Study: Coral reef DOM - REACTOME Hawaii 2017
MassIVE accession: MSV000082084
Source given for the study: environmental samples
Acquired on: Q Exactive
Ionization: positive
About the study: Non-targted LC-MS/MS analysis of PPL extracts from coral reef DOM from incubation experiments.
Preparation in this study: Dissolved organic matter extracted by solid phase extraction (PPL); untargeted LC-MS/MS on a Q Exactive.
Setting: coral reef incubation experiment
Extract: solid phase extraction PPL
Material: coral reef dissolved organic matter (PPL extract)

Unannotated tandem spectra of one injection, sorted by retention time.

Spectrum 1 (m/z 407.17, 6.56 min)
87.0440 13
89.0598 68
99.0806 17
107.0857 16
117.0547 100
133.0860 43
161.0966 14
283.1327 21
297.1484 18
315.1575 15
343.1539 24
343.1912 18
347.1498 14
361.1638 18
371.1445 19
389.1569 33
389.2021 19
407.1670 89

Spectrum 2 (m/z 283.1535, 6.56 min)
95.0856 21
107.0855 44
111.0804 26
113.0597 50
123.0804 33
125.0962 42
163.1118 23
177.1276 25
181.0861 100
181.1222 36
205.1221 43
207.1017 28
219.1380 24
223.1326 84
225.1123 40
247.1321 24
265.1434 69
283.1533 44

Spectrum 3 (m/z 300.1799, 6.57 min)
107.0856 9
113.0598 8
113.0961 5
123.0804 5
125.0963 5
127.1118 5
153.0913 5
155.1068 22
165.0911 4
181.0860 22
181.1221 9
205.1226 7
207.1017 9
223.1331 36
225.1124 26
247.1328 6
265.1434 40
283.1537 100

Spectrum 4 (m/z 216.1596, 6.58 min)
79.0544 3
81.0700 8
93.0699 9
95.0856 4
97.0649 5
97.1012 6
107.0856 4
111.1169 5
121.1013 38
131.0856 4
138.1278 13
139.1118 34
149.0962 11
156.1385 9
166.1227 6
167.1069 3
184.1334 100
185.1175 2

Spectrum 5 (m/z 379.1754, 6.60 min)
159.1173 20
171.1171 22
173.0970 21
185.1328 24
215.1067 21
241.1221 26
255.1379 32
269.1519 22
273.1482 26
283.1322 26
287.1634 29
297.1478 33
301.1426 26
315.1585 43
333.1689 33
343.1535 34
361.1653 49
379.1743 100

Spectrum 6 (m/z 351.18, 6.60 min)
145.1013 34
157.1016 37
159.1168 42
171.1169 42
187.1119 39
213.1278 34
245.1160 35
245.1528 36
269.1527 38
273.1478 41
287.1278 32
287.1638 46
305.1380 55
305.1741 45
315.1584 54
333.1324 46
333.1698 72
351.1799 100

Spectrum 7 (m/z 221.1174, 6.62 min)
83.0493 14
85.0285 37
105.0698 3
119.0854 2
133.1011 5
137.0603 4
137.0962 28
146.0725 3
147.1171 2
161.0608 3
161.0963 100
163.0755 14
165.0548 56
175.1120 5
180.0964 3
189.0545 4
203.1067 50
221.1170 20

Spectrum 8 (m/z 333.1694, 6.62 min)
107.0856 17
157.1010 18
159.1171 19
171.1168 21
185.1321 16
187.1122 16
199.1124 19
213.1277 17
227.1429 19
241.1220 15
255.1379 15
269.1534 29
273.1493 17
287.1640 39
297.1483 19
315.1216 16
315.1590 48
333.1692 100

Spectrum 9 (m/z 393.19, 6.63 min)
109.0647 25
119.0855 27
129.0183 28
171.1163 32
227.1429 25
241.1225 32
269.1533 26
283.1318 25
301.1426 26
315.1584 31
329.1377 27
329.1745 37
333.1682 25
347.1871 27
357.1697 44
375.1364 37
375.1828 56
393.1909 100

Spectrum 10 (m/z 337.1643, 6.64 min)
119.0856 31
121.1014 26
159.1168 25
161.1326 27
171.1165 26
173.0963 30
185.1331 27
187.1121 28
217.1224 28
231.1372 36
245.1547 38
259.1328 39
273.1484 65
277.1429 28
291.1588 48
301.1426 43
319.1538 86
337.1635 100

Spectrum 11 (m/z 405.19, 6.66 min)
157.1010 18
197.1323 15
253.1223 13
281.1181 14
281.1540 13
295.1682 17
309.1470 14
313.1788 15
327.1588 17
341.1382 13
341.1748 21
359.1485 13
359.1874 13
367.2101 16
369.1707 20
387.1423 15
387.1841 37
405.1909 100

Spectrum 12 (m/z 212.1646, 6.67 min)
81.0700 24
83.0857 32
93.0700 27
95.0856 12
97.0649 13
100.0757 7
107.0856 22
109.1013 8
111.0805 13
114.0914 9
121.1013 15
149.1326 63
159.1171 12
166.1592 89
167.1432 23
184.1698 12
194.1540 10
212.1647 100

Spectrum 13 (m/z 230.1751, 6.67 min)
81.0700 5
83.0856 7
93.0699 6
95.0855 3
97.0648 3
107.0855 5
111.0804 3
121.1013 3
149.1326 20
159.1169 3
166.1591 27
167.1432 9
177.1275 2
184.1697 6
194.1540 6
212.1647 100
213.1488 3

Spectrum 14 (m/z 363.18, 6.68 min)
91.0543 38
157.1015 19
159.1168 18
171.1162 19
239.1436 18
243.1377 17
257.1532 21
271.1680 18
271.2091 17
281.1513 17
285.1488 21
299.1640 39
317.1376 17
317.1747 35
327.1586 31
345.1327 22
345.1699 49
363.1798 100

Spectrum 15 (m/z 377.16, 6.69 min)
91.0543 37
92.0575 14
109.0650 13
135.0803 14
243.1376 13
253.1241 13
271.1323 15
285.1480 15
285.2242 20
313.1428 20
313.1798 17
317.1385 13
331.1538 22
341.1381 17
341.1759 13
359.1481 35
359.1868 19
377.1579 100

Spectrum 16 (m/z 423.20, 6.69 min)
81.0703 60
95.0491 73
107.0855 57
145.1012 67
157.1013 65
159.0806 57
187.1118 55
197.1328 55
253.1221 61
267.1379 57
281.1534 57
285.1479 62
327.1603 60
341.1753 63
359.1865 100
387.1828 76
405.1528 66
405.1964 82

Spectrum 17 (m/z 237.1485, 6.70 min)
95.0493 4
109.0647 4
121.1011 5
131.0856 4
133.1011 5
135.0804 6
137.0598 4
139.0754 4
149.0961 4
159.1170 22
163.0755 8
173.1327 6
177.0914 5
177.1275 10
181.0860 12
191.1430 6
219.1382 12
237.1485 100

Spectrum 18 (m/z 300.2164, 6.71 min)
83.0858 12
95.0854 8
100.1121 48
105.0700 12
123.0806 31
125.0958 5
150.0912 7
151.0755 79
155.1431 28
165.1269 6
168.1021 13
237.1494 10
247.1323 6
250.1803 100
265.1424 12
268.1907 51
282.2056 99
283.1522 10

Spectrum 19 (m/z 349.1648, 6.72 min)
133.1013 17
157.1013 17
201.1280 17
229.1221 19
239.1438 18
243.1377 26
257.1534 30
267.1380 18
271.1326 22
285.1485 40
285.1839 18
289.1429 19
303.1586 43
313.1420 29
317.0954 30
331.1541 47
331.1902 24
349.1638 100

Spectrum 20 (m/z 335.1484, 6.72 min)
107.0854 19
157.1012 22
171.1174 21
185.1329 18
187.1121 18
201.1281 18
229.1221 23
243.1385 29
257.1171 18
257.1536 20
271.1339 29
271.1683 31
275.1278 19
289.1428 33
299.1633 21
317.1381 35
317.1746 34
335.1469 100

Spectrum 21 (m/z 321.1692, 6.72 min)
121.1009 12
157.1014 13
159.1164 13
173.0954 12
173.1327 14
175.1119 13
187.1118 16
201.1275 15
229.1229 15
243.1381 18
257.1541 27
261.1480 18
275.1279 12
275.1640 29
285.1482 22
303.1230 14
303.1587 45
321.1691 100

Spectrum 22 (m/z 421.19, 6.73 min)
89.0598 37
99.0443 23
107.0855 26
117.0549 22
119.0860 18
133.1017 21
147.0807 21
187.1125 20
311.1642 20
325.1440 18
339.1596 21
343.1545 20
357.1703 42
375.1815 24
385.1618 25
389.1588 18
403.1740 41
421.1881 100

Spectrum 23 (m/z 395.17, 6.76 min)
119.0854 35
135.0806 36
171.1169 33
173.0959 41
229.1226 35
243.1389 42
271.1335 39
285.1487 34
289.1432 31
303.1570 33
313.1423 42
317.1378 45
331.1532 54
349.1646 41
359.1442 37
359.1866 32
377.1587 55
395.1661 100

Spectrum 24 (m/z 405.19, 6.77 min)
81.0701 16
107.0855 21
109.0648 15
159.1176 16
171.1172 15
183.1171 23
225.1284 15
267.1378 18
269.1532 15
281.1537 21
295.1682 17
327.1600 20
341.1756 35
345.1711 15
359.1870 18
369.1679 22
387.1825 43
405.1913 100

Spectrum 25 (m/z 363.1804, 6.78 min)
91.0542 32
107.0856 20
133.1015 19
173.0961 18
211.1479 18
257.1535 28
267.1375 18
271.1694 22
281.1536 22
285.1483 28
299.1634 39
303.1587 23
317.1375 19
317.1744 34
327.1587 37
345.1323 18
345.1696 79
363.1797 100

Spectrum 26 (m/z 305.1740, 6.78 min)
145.1009 21
151.0753 59
157.1014 25
159.1167 21
171.1169 23
185.1329 24
189.1277 21
199.1122 21
207.1377 34
217.1225 23
227.1420 23
231.1380 22
245.1156 26
259.1321 26
259.1690 28
287.1282 32
287.1638 48
305.1736 100

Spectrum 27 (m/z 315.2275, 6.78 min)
81.0701 15
95.0855 21
99.0553 32
101.0710 100
102.0550 12
119.0807 22
145.0607 24
161.1327 14
173.0787 11
179.1429 16
196.1696 20
208.1701 11
214.1804 19
279.2061 17
280.1904 83
297.2167 82
298.2010 57
315.2285 69

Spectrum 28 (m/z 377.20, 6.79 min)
109.0649 33
119.0857 31
123.0804 28
145.1008 29
253.1219 29
267.1380 32
285.1482 40
299.1277 29
299.1633 32
313.1425 43
313.1741 44
317.1378 32
331.1530 46
331.1899 32
341.1778 37
359.1486 62
359.1859 48
377.1957 100

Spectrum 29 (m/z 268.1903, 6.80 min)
79.0546 2
83.0856 8
95.0856 4
100.1121 58
105.0700 20
107.0855 3
123.0805 38
125.0963 3
133.0648 7
140.1072 3
150.0913 7
151.0755 87
168.1019 16
186.1128 4
205.1223 4
222.1855 5
250.1801 89
268.1904 100

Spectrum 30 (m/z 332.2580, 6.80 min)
81.0700 1
91.0543 30
97.0649 1
107.0855 5
109.1011 2
110.0600 1
124.1119 1
152.1070 2
153.0909 2
170.1178 4
240.1958 32
248.1314 1
314.1425 1
314.1799 1
332.2580 100

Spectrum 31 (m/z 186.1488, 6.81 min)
79.0213 5
79.0543 4
81.0701 100
83.0857 6
85.0649 32
91.0543 11
93.0367 6
95.0854 4
101.0599 7
107.0855 7
109.1012 16
123.1169 33
133.1012 31
138.0807 5
151.1119 22
163.1150 13
169.1225 14
186.1488 5

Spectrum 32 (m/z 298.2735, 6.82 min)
81.0701 4
95.0854 2
107.0854 3
109.0648 2
109.1010 2
115.0392 2
121.1012 2
163.1484 2
194.1903 29
203.1074 2
262.2523 2
263.1283 4
263.1635 2
280.2072 7
280.2631 26
281.1382 4
281.1730 2
298.2735 100

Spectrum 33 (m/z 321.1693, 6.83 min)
119.0853 19
145.1007 20
157.1013 19
159.1170 22
161.0962 20
187.1116 25
215.1435 25
229.1222 21
229.1585 20
243.1380 30
257.1532 44
261.1467 27
275.1285 21
275.1642 38
285.1487 27
303.1246 20
303.1591 60
321.1689 100

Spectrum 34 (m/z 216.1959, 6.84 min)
81.0701 33
83.0856 51
93.0698 16
95.0855 21
97.0648 17
97.1012 38
107.0855 32
109.1012 12
111.0805 19
121.1012 25
125.0962 18
135.1167 12
139.1115 7
163.1482 100
181.1586 53
184.1329 10
198.1851 24
216.1961 11

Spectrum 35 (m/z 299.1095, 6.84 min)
93.0698 3
95.0852 4
107.0852 4
109.0646 4
109.1009 4
119.0854 4
123.0801 3
133.1010 4
157.1011 4
175.1128 5
203.1057 4
211.0582 6
211.1113 3
221.1168 3
263.1264 3
271.0787 4
281.2655 4
299.1090 100

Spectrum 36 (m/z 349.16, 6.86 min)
81.0700 23
105.0696 19
157.1013 21
159.1171 19
173.0965 20
173.1326 18
187.1120 19
239.1418 20
243.1384 28
257.1544 26
285.1478 43
295.2256 20
303.1589 45
313.1421 26
313.1790 18
331.1539 46
331.1899 25
349.1638 100

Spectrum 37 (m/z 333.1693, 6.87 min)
133.0650 31
157.1013 18
171.1165 22
187.1118 17
199.1119 18
227.1075 18
227.1427 21
241.1218 17
241.1583 19
255.1373 19
259.1323 17
269.1535 32
273.1494 19
287.1639 48
297.1477 27
301.1159 27
315.1591 52
333.1691 100

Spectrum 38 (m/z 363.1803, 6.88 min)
91.0543 23
157.1020 16
159.1170 15
171.1175 18
173.0966 17
229.1217 18
257.1530 23
271.1689 26
281.1531 23
285.1481 24
299.1639 41
303.1587 15
317.1380 18
317.1750 27
327.1587 31
345.1328 16
345.1702 47
363.1800 100

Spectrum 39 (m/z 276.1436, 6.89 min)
87.0441 24
141.1276 6
145.1013 3
149.0963 5
155.0703 100
163.1120 6
169.0859 2
173.0809 17
181.1222 11
191.1067 6
209.1174 26
227.1279 7
231.1205 4
241.1066 9
241.1431 5
258.2215 3
259.1172 46
276.1431 12

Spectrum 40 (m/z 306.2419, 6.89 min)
91.0542 48
214.1803 29
306.2423 100

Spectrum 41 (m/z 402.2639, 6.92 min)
91.0542 14
93.0699 7
95.0493 9
97.0650 10
109.0648 8
112.0758 13
119.0858 7
130.0864 18
145.1014 8
151.0755 12
163.0754 32
171.1169 49
173.1327 25
211.1482 10
310.2383 8
337.2149 7
384.2540 41
402.2634 100

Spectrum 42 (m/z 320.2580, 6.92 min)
91.0542 41
228.1960 27
320.2583 100

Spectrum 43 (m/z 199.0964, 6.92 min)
79.0544 100
97.0648 6
107.0491 11
125.0599 5
139.0755 81
167.0703 5
185.0810 6

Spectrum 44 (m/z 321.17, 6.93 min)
91.0543 100
92.0576 52
145.1012 2
157.1011 2
159.1170 2
201.1271 2
215.1431 2
228.1959 31
229.1993 57
243.1380 3
257.1543 4
261.1483 2
275.1635 3
285.1488 3
303.1221 2
303.1587 6
321.1685 12

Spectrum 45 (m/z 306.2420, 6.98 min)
91.0543 44
214.1804 27
288.1624 1
306.2424 100

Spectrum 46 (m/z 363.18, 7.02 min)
91.0544 29
107.0855 18
115.0755 36
119.0857 16
129.0180 25
157.1009 16
239.1432 19
257.1544 19
271.1691 20
281.1535 26
285.1478 20
299.1637 36
303.1577 21
317.1379 17
317.1748 40
327.1588 27
345.1695 52
363.1795 100

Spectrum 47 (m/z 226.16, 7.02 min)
126.0913 1
136.0217 1
158.0813 1
179.9937 20
196.1117 1
197.1203 1
198.0043 1
207.9887 16
208.1697 4
211.1353 1
226.1594 100

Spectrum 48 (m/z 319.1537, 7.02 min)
135.0807 10
157.1014 10
171.1169 10
199.1118 27
213.1276 28
223.1128 9
227.1432 16
239.1432 9
241.1223 48
255.1379 57
257.1535 10
259.0966 17
259.1328 36
273.1486 21
283.1326 24
301.1435 100
301.1790 12
319.1530 62

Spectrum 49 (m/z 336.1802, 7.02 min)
135.0804 4
147.0802 5
195.1173 4
199.1118 10
213.1277 11
223.1129 4
227.1433 5
239.1431 8
241.1225 26
255.1380 35
257.1540 4
259.0968 8
259.1328 16
273.1486 9
283.1326 13
301.1431 100
319.1540 82
336.1850 6

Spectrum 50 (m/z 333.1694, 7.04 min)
107.0855 13
133.0650 17
157.1013 14
159.1166 18
171.1165 24
185.1324 15
213.1278 14
227.1430 19
241.1590 17
255.1369 16
269.1532 33
273.1483 16
287.1634 42
297.1479 23
315.1216 14
315.1584 37
315.1961 18
333.1679 100

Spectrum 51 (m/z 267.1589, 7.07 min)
81.0701 22
95.0857 21
109.0650 85
109.1016 21
119.0856 38
121.1012 46
123.0805 100
135.0804 24
145.1012 21
147.1170 22
163.1117 29
169.0860 88
175.1120 23
189.1274 27
193.0859 41
207.1015 24
249.1486 47
267.1587 90

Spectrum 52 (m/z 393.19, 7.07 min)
91.0544 32
95.0858 24
109.0650 26
119.0860 21
145.1013 23
149.0968 23
157.1013 27
173.0966 27
229.1233 22
255.1379 24
269.1537 26
297.1494 28
311.1649 27
315.1583 37
329.1744 42
357.1668 39
375.1823 51
393.1907 100

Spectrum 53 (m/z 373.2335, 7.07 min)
81.0701 30
95.0856 36
99.0553 26
100.0393 100
137.1325 40
141.0659 41
142.0499 47
159.0765 33
161.1327 44
179.1432 34
196.1698 82
208.1699 23
214.1803 85
226.1802 23
295.2010 25
313.2118 40
337.2124 26
355.2242 37

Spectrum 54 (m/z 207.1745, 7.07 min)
83.0857 17
85.0649 12
95.0855 19
99.0805 49
107.0855 23
109.1013 12
111.0805 32
119.0857 14
121.1012 12
123.0804 9
123.1170 15
133.1013 21
147.1170 15
149.1326 25
151.1119 19
165.1276 10
189.1638 9
207.1746 100

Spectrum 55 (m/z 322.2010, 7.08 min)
83.0491 2
109.0647 2
115.0754 4
121.0649 14
124.0757 7
138.0914 4
164.1069 2
192.1378 2
208.1329 2
220.1333 5
238.1433 2
278.1742 2
286.1798 4
304.1598 2
304.1906 24
305.1373 3
305.1736 2
322.2008 100

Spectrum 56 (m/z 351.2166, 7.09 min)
101.0598 30
107.0858 23
171.1169 29
173.1322 31
185.1327 29
213.1278 36
231.1377 21
233.1176 24
241.1954 29
259.2051 22
269.1893 100
287.1637 47
287.1997 71
315.1578 31
315.1952 38
333.1688 40
333.2056 30
351.2147 22

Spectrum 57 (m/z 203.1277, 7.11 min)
79.0545 7
81.0701 7
83.0857 20
93.0700 7
97.1012 76
107.0856 28
109.1014 3
111.0806 3
117.0699 3
125.0962 100
135.0805 20
139.0517 4
153.0912 16
157.1021 2
157.1225 5
171.1015 4
189.1126 3
203.1279 28

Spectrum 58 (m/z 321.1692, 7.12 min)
107.0858 15
119.0856 13
157.1013 15
159.1172 11
171.1172 16
173.1323 13
175.1123 11
183.1163 11
187.1121 11
229.1586 14
233.1525 13
243.1379 19
257.1538 24
261.1483 19
275.1640 25
285.1482 17
303.1588 39
321.1683 100

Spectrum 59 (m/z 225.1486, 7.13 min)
81.0701 11
85.0649 9
95.0856 12
99.0441 12
105.0700 13
107.0856 23
109.0649 11
109.1013 100
119.0857 12
121.1012 21
147.1169 38
149.0962 30
161.1327 15
165.1276 37
167.1070 11
189.1274 18
207.1381 23
225.1483 31

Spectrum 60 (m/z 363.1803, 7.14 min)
107.0854 20
115.0754 21
159.1170 17
161.0964 17
173.0958 18
229.1225 19
257.1540 25
271.1329 16
271.1692 28
281.1530 16
285.1489 20
299.1641 46
303.1588 16
317.1749 28
327.1592 36
345.1706 57
345.2093 25
363.1803 100
